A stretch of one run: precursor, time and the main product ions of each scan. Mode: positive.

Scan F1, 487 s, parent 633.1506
149.0210/31 | 158.9738/9 | 167.0567/5 | 223.0634/17 | 224.0620/11 | 225.0410/17 | 226.0434/7 | 227.0367/8
285.0014/18 | 286.0149/9 | 287.0087/15 | 299.0592/18 | 300.0628/10 | 301.0549/16 | 302.0577/6 | 303.0262/7
304.0164/7 | 305.0020/7 | 355.0713/11 | 356.0665/15 | 357.0683/35 | 358.0637/12 | 359.0235/8 | 361.0244/24
371.1036/6 | 373.0904/7 | 633.1497/999

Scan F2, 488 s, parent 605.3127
140.0570/34 | 149.1296/28 | 165.0882/55 | 212.1616/30 | 329.2420/37 | 504.2576/64 | 563.1616/56 | 563.1838/93
563.2648/999 | 564.1166/35 | 564.1973/46 | 564.2727/313 | 565.2305/46 | 565.2714/43 | 605.3123/633

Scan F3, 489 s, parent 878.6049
146.9797/304 | 149.0203/59 | 184.0757/64 | 247.2460/44 | 252.2326/53 | 252.2642/208 | 264.2683/999 | 265.2677/236
272.2601/66 | 282.2473/49 | 282.2776/208 | 506.4975/207 | 507.5013/62 | 518.4229/52 | 518.4910/354 | 519.5004/113
520.4608/43 | 520.4973/70 | 536.4250/55 | 536.5065/472 | 537.4974/156 | 605.5527/55 | 625.5217/45 | 627.4859/65
627.5308/125 | 628.5084/45 | 628.5433/47 | 749.5109/47 | 751.5342/200 | 752.5257/49 | 808.5479/45 | 809.5869/43
810.5926/231 | 811.6026/193 | 812.6072/97 | 860.6107/76

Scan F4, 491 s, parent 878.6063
146.9777/370 | 149.0194/81 | 184.0677/95 | 211.2092/49 | 252.2678/197 | 254.2494/42 | 264.2651/999 | 265.2683/245
272.2592/72 | 282.2801/202 | 283.2827/59 | 299.1207/45 | 413.2617/40 | 489.0860/71 | 506.4929/178 | 507.4952/56
518.3765/49 | 518.4882/515 | 519.4499/76 | 519.5031/129 | 520.4966/83 | 536.5034/380 | 537.4985/119 | 605.5405/66
627.5261/163 | 628.5321/78 | 749.5079/41 | 751.5265/296 | 752.4680/45 | 752.5315/85 | 808.5828/83 | 809.5839/54
810.5880/292 | 811.5936/210 | 812.5969/43 | 860.5728/63

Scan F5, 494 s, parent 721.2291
135.1159/37 | 146.9783/33 | 149.0160/31 | 164.0509/32 | 184.0186/39 | 184.0688/722 | 185.0716/44 | 186.0780/50
245.0540/33 | 323.0036/32 | 385.2556/30 | 393.3106/34 | 394.3032/34 | 413.2630/48 | 444.0901/32 | 447.1429/41
464.2557/36 | 499.1219/53 | 500.1542/60 | 501.1172/46 | 517.1685/34 | 519.1416/30 | 540.4780/67 | 542.5175/44
577.5024/66 | 577.5408/30 | 578.4989/37 | 591.0917/56 | 664.4659/34 | 665.1702/128 | 666.3783/30 | 667.0647/44
667.1050/30 | 667.1625/82 | 719.2474/38 | 721.2326/999

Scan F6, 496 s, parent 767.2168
149.0189/777 | 150.0157/61 | 174.9513/53 | 175.0694/43 | 184.0705/999 | 185.0711/93 | 201.0527/85 | 203.0684/588
205.0774/89 | 219.0628/91 | 221.0769/77 | 355.1929/41 | 371.1817/238 | 372.1735/100 | 417.0282/94 | 418.0345/57
447.1362/117 | 448.1435/42 | 489.0877/96 | 491.0693/59 | 521.2144/78 | 543.1104/49 | 545.1312/91 | 547.1430/85
575.2578/162 | 576.2668/73 | 627.5428/72 | 693.0677/51 | 693.1692/96 | 694.1517/60 | 694.1947/40 | 695.1308/77
695.1657/80 | 697.1582/44 | 765.2237/154 | 767.2158/144

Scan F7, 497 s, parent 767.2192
149.0199/999 | 150.0235/79 | 159.0762/173 | 177.0898/127 | 184.0701/599 | 185.0732/87 | 203.0671/923 | 204.0691/138
205.0814/63 | 291.1604/79 | 305.1731/120 | 333.2050/77 | 351.0870/138 | 355.1892/115 | 371.1749/214 | 372.1833/60
373.2009/76 | 447.1385/67 | 489.0988/61 | 521.1799/83 | 521.2125/154 | 522.2115/47 | 543.1421/44 | 545.1335/102
546.1489/54 | 547.1384/123 | 575.2634/137 | 576.2570/60 | 693.1582/345 | 694.1677/115 | 695.1619/196 | 696.1638/93
697.1539/77 | 765.2229/154 | 765.5593/44 | 767.2242/90

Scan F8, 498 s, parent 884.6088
96.0735/6 | 146.9781/14 | 149.0235/15 | 180.0717/6 | 184.0704/21 | 203.0750/7 | 273.0719/6 | 278.0212/6
283.0192/14 | 283.9943/6 | 300.1237/6 | 301.1453/9 | 313.1757/6 | 351.0905/6 | 407.1817/6 | 495.2928/10
539.5263/6 | 540.4990/6 | 607.5553/6 | 627.5309/6 | 703.5619/9 | 722.5475/9 | 723.5024/6 | 753.5393/11
811.5965/8 | 812.5996/6 | 884.6082/999

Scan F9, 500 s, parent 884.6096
104.0990/7 | 140.0521/10 | 146.9786/23 | 149.0229/9 | 184.0749/19 | 203.0566/7 | 239.0917/8 | 282.9887/13
283.0294/12 | 305.9725/11 | 418.0292/7 | 445.2318/7 | 465.2408/7 | 485.3599/7 | 603.5370/13 | 627.5218/8
628.5374/8 | 629.5334/10 | 703.3852/7 | 722.5598/12 | 812.5770/11 | 812.6420/7 | 884.6101/999

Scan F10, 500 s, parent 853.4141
146.9781/54 | 149.0215/36 | 176.9641/20 | 184.0302/20 | 184.0718/191 | 185.0685/29 | 257.1143/50 | 264.2653/23
275.1300/30 | 306.8724/20 | 331.1838/25 | 405.1197/24 | 479.1992/25 | 485.2789/24 | 487.2182/22 | 513.3228/21
599.4916/33 | 629.2704/23 | 631.2922/42 | 631.3278/55 | 632.3329/25 | 633.3140/28 | 633.3459/24 | 634.3294/21
649.3393/25 | 673.4891/22 | 673.5246/26 | 674.5293/31 | 723.2776/37 | 783.5461/24 | 784.5727/30 | 797.3063/27
797.3768/62 | 851.3466/33 | 851.4114/69 | 853.4174/999

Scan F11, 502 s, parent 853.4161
124.9825/15 | 146.9787/43 | 149.0192/33 | 184.0702/155 | 203.0719/23 | 257.0729/18 | 257.1136/42 | 373.1839/38
405.1268/21 | 407.1920/15 | 479.1893/16 | 479.2251/16 | 485.3539/44 | 486.3788/15 | 521.2134/24 | 575.2503/16
631.3110/31 | 631.3423/35 | 633.3419/17 | 651.4965/23 | 668.5828/18 | 671.4748/17 | 673.4673/15 | 673.5262/31
723.2881/24 | 782.5761/19 | 784.5411/16 | 784.5925/22 | 797.3420/31 | 797.3833/25 | 797.4892/18 | 798.3484/32
799.3617/16 | 851.3953/41 | 851.5697/15 | 853.4193/999

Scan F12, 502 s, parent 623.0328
125.9740/55 | 228.9857/86 | 269.9376/112 | 287.9327/60 | 288.9378/63 | 289.9451/92 | 290.9247/88 | 291.9407/73
329.9570/99 | 331.9516/216 | 333.9449/62 | 349.9616/59 | 351.9664/190 | 352.9576/53 | 353.9542/84 | 354.9406/53
373.9572/91 | 393.9011/55 | 393.9701/325 | 411.9850/56 | 413.9729/205 | 415.9727/202 | 455.9192/68 | 455.9798/301
457.9693/149 | 475.9850/203 | 477.9844/355 | 478.9973/128 | 539.9005/76 | 540.0057/999 | 540.9450/60 | 541.0182/120
558.0152/617 | 559.0091/73 | 619.4357/64 | 623.0355/952

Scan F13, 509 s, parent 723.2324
124.9946/35 | 131.0151/37 | 145.0966/65 | 146.9828/40 | 149.0168/125 | 159.0726/40 | 170.9987/35 | 184.0699/999
185.0479/49 | 185.0765/207 | 186.0736/57 | 189.0847/111 | 203.0670/44 | 205.0807/95 | 213.1242/134 | 231.1361/151
232.1443/65 | 245.0775/72 | 301.1390/36 | 379.1545/40 | 441.3101/56 | 443.3036/42 | 489.0880/89 | 490.0868/46
491.0789/68 | 499.1471/38 | 501.1510/59 | 503.1412/69 | 531.2719/301 | 532.2808/59 | 540.4761/52 | 665.2042/43
721.2212/238 | 721.3688/39 | 721.5206/398 | 723.2216/201

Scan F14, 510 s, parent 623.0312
103.0005/45 | 167.9994/40 | 184.8884/38 | 210.9719/43 | 266.9203/43 | 267.9369/50 | 274.9276/70 | 287.9414/45
288.9362/51 | 289.9373/46 | 290.9287/41 | 307.9414/38 | 311.9527/43 | 329.9451/43 | 331.9484/112 | 333.9523/83
351.9505/110 | 353.9426/38 | 373.9617/65 | 391.9687/50 | 393.9669/237 | 413.9807/108 | 415.9730/74 | 455.9843/153
457.9965/43 | 475.9852/152 | 477.9270/65 | 477.9850/334 | 478.9913/56 | 539.8639/54 | 540.0054/999 | 540.9643/58
541.0113/107 | 558.0095/286 | 621.4108/41 | 623.0355/685

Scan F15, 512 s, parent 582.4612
139.0642/55 | 147.1142/67 | 217.1240/65 | 228.1122/59 | 257.1059/84 | 258.1270/67 | 264.2794/74 | 274.1255/71
300.2142/57 | 301.1444/70 | 316.1573/170 | 317.1585/55 | 522.4148/103 | 523.3936/57 | 582.4599/999

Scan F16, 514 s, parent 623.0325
125.9845/52 | 167.9481/55 | 191.9560/57 | 203.9579/65 | 247.9281/53 | 269.9306/59 | 289.9373/69 | 290.9138/61
292.9276/51 | 309.9465/62 | 330.9530/53 | 331.9503/136 | 341.3563/53 | 349.9534/53 | 351.9505/129 | 352.9389/96
353.9468/60 | 391.9869/56 | 393.9704/334 | 395.9374/55 | 395.9620/73 | 413.9079/51 | 413.9720/205 | 415.9672/102
455.9890/247 | 457.9517/67 | 457.9846/68 | 475.9915/194 | 477.0120/55 | 477.9842/384 | 478.9915/70 | 540.0068/858
541.0077/127 | 558.0205/350 | 621.4767/55 | 623.0262/999

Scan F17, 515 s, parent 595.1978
151.0746/34 | 184.0680/44 | 283.2452/70 | 283.2663/67 | 284.2765/38 | 311.2878/116 | 312.2652/65 | 312.3041/105
313.3318/53 | 338.3472/39 | 340.3533/177 | 459.4514/38 | 592.1401/35 | 595.1951/999

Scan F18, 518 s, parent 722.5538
104.0986/18 | 124.9964/9 | 137.0885/10 | 149.0193/15 | 184.0694/399 | 185.0777/32 | 186.0682/10 | 203.0667/11
231.1440/8 | 245.0681/17 | 266.9427/8 | 299.1220/8 | 301.1010/9 | 301.1330/29 | 302.1430/10 | 347.0194/22
349.0133/10 | 355.1776/13 | 361.2832/13 | 362.1773/9 | 441.2970/65 | 441.3621/12 | 442.2988/21 | 489.1211/9
499.0968/8 | 499.1478/20 | 517.1501/9 | 540.4679/13 | 542.5052/16 | 560.4949/14 | 562.5162/9 | 666.4698/12
685.4500/8 | 719.5042/9 | 720.6149/11 | 722.5557/999

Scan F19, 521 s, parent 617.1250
139.0501/28 | 179.1169/26 | 181.0412/26 | 299.0570/29 | 301.0593/46 | 301.1141/25 | 305.1301/25 | 307.1125/29
307.1720/26 | 396.1656/25 | 596.4227/26 | 615.5681/35 | 617.1212/999

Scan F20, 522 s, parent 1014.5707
146.9734/282 | 172.9617/52 | 184.0718/166 | 185.0738/46 | 201.1195/46 | 226.9400/47 | 343.8740/47 | 387.2870/53
448.1973/45 | 467.2688/47 | 548.2685/68 | 595.2781/46 | 603.5535/46 | 625.5250/54 | 627.5220/129 | 627.5444/160
628.5430/99 | 629.5254/51 | 629.5900/47 | 751.4163/70 | 751.5169/209 | 752.5178/241 | 753.5201/53 | 808.5483/102
808.6011/90 | 810.4512/66 | 810.4973/125 | 810.6000/999 | 811.5954/457 | 812.5209/52 | 812.6039/183 | 878.5994/72
879.5488/53 | 1011.5442/46

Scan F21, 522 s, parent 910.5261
123.1168/29 | 146.9764/73 | 149.0238/49 | 184.0746/64 | 188.0933/28 | 226.9593/30 | 264.2706/40 | 268.9422/27
277.1221/30 | 303.9803/58 | 305.9030/48 | 305.9796/999 | 306.9205/31 | 306.9809/109 | 307.9861/54 | 346.9947/30
446.0919/42 | 450.2495/30 | 464.2308/28 | 486.3407/27 | 517.3447/28 | 564.5569/52 | 565.5289/30 | 599.4927/30
605.5588/31 | 627.4241/27 | 628.4199/29 | 722.5031/27 | 751.5070/29 | 751.5496/29 | 752.5361/39 | 810.6055/67
811.5793/39 | 811.6199/41 | 907.5151/29 | 910.5183/150

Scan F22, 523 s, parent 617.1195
211.0844/9 | 223.0568/28 | 224.0462/11 | 225.0395/17 | 226.0488/12 | 227.0444/13 | 284.0259/13 | 291.2275/9
299.0692/36 | 300.0679/16 | 301.0542/31 | 302.0523/18 | 303.0525/15 | 356.0717/12 | 357.0714/34 | 363.8576/11
393.9626/13 | 415.9724/10 | 615.4119/11 | 615.5069/13 | 615.5568/12 | 617.1193/999

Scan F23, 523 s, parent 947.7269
146.9789/123 | 151.1413/11 | 164.9905/11 | 361.2644/32 | 362.2788/15 | 485.1555/10 | 485.3594/999 | 486.2604/16
486.3615/284 | 487.3620/48 | 488.3679/11 | 605.5539/34 | 606.5476/11 | 625.5057/13 | 627.5452/71 | 628.5428/30
751.4290/15 | 751.5160/69 | 752.5266/39 | 808.5776/12 | 810.4705/24 | 810.5953/182 | 811.4957/21 | 811.6006/102
812.6101/23

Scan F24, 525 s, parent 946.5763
146.9454/51 | 146.9798/576 | 184.0728/37 | 185.0811/35 | 226.9462/37 | 290.0376/52 | 324.9933/40 | 342.2318/44
361.2693/163 | 362.2579/60 | 362.2758/64 | 485.2498/54 | 485.3589/755 | 486.3001/37 | 486.3653/397 | 605.4213/44
605.5598/122 | 606.5382/89 | 625.4186/36 | 627.5335/291 | 628.5409/104 | 629.5397/56 | 751.3534/45 | 751.5225/381
752.4672/68 | 752.5297/136 | 753.5812/50 | 808.5607/56 | 808.6342/46 | 809.5491/64 | 810.6033/999 | 811.4738/44
811.6035/318 | 812.4562/56 | 812.5832/71 | 879.5831/54

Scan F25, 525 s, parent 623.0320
125.9889/55 | 167.9940/79 | 267.9365/56 | 269.9287/56 | 287.9450/60 | 288.9600/74 | 289.9447/114 | 290.8881/69
290.9291/63 | 291.9368/94 | 311.9467/71 | 329.9551/70 | 331.9498/181 | 349.9674/57 | 351.9579/136 | 352.9423/79
354.9342/58 | 373.9764/55 | 375.9564/55 | 393.9720/281 | 395.9664/61 | 413.9758/230 | 415.8852/59 | 415.9632/116
455.9959/167 | 457.9835/74 | 475.9909/153 | 477.9919/414 | 478.9850/135 | 540.0094/929 | 540.9811/106 | 558.0192/372
559.0189/57 | 620.1187/182 | 621.1122/197 | 623.0316/999

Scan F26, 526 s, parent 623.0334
158.9601/49 | 226.9514/53 | 245.9389/47 | 247.9400/46 | 287.9522/99 | 288.9237/84 | 289.9463/101 | 290.9266/86
309.9510/46 | 309.9992/48 | 331.9524/172 | 333.9432/48 | 334.9373/55 | 349.9732/59 | 351.9590/120 | 352.9478/83
353.9630/74 | 371.9616/62 | 373.9604/111 | 391.9709/48 | 393.9655/296 | 396.9209/65 | 413.9728/199 | 415.9632/167
416.9591/61 | 455.9864/187 | 457.9798/82 | 476.0017/223 | 477.9863/383 | 478.9962/79 | 540.0072/761 | 541.0046/103
558.0137/275 | 619.4518/46 | 621.1105/47 | 623.0279/999

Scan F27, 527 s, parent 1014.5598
146.9780/302 | 149.0202/59 | 184.0644/54 | 189.0913/41 | 231.9906/45 | 286.9749/51 | 470.3424/58 | 491.3546/42
497.2741/52 | 550.5408/43 | 605.5557/99 | 627.5309/156 | 628.4824/45 | 748.4054/41 | 749.5201/40 | 751.4706/99
751.5264/271 | 752.4559/59 | 752.5300/97 | 753.5468/42 | 789.2408/43 | 808.4628/39 | 808.5867/67 | 810.4631/76
810.6036/999 | 811.5084/71 | 811.6000/397 | 812.6030/71 | 825.4718/39 | 848.4612/39 | 878.5228/43 | 878.5733/44

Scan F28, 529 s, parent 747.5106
184.0690/213 | 200.9319/35 | 216.9009/24 | 294.8025/25 | 297.2487/24 | 301.0326/55 | 301.1380/999 | 301.2073/28
302.1413/224 | 303.1458/57 | 306.2849/24 | 307.2755/34 | 315.2184/25 | 319.1517/27 | 320.1565/27 | 339.1893/27
341.3047/26 | 419.3441/26 | 469.3371/175 | 470.3605/100 | 471.3122/27 | 604.5312/27 | 605.5441/30 | 609.4932/29
703.9507/25 | 744.5589/32 | 744.6483/34 | 745.5074/25 | 747.5203/34

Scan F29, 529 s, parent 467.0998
149.0198/29 | 163.0978/31 | 185.8872/42 | 189.1312/31 | 236.1361/36 | 436.3354/41 | 465.2426/37 | 467.0976/999

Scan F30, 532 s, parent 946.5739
146.9789/614 | 164.9837/51 | 184.0690/60 | 226.9529/79 | 326.0670/71 | 361.2707/94 | 483.3416/45 | 485.3719/77
497.3056/45 | 553.3757/69 | 605.4720/46 | 605.5568/103 | 606.5170/60 | 606.5544/73 | 607.5626/51 | 627.5359/290
628.4799/52 | 628.5331/108 | 629.5377/47 | 751.4408/93 | 751.5323/275 | 752.4825/71 | 752.5291/138 | 753.5317/60
808.4579/54 | 808.5016/76 | 808.5825/54 | 809.5486/66 | 810.2786/56 | 810.5153/146 | 810.6046/999 | 811.4576/81
811.5246/107 | 811.5988/359 | 812.6051/173 | 813.6091/81

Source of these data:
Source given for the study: animalia
MS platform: maXis
Preparation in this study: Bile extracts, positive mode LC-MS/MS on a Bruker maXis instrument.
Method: positive mode LC-MS/MS, maXis
Material: bile
Study: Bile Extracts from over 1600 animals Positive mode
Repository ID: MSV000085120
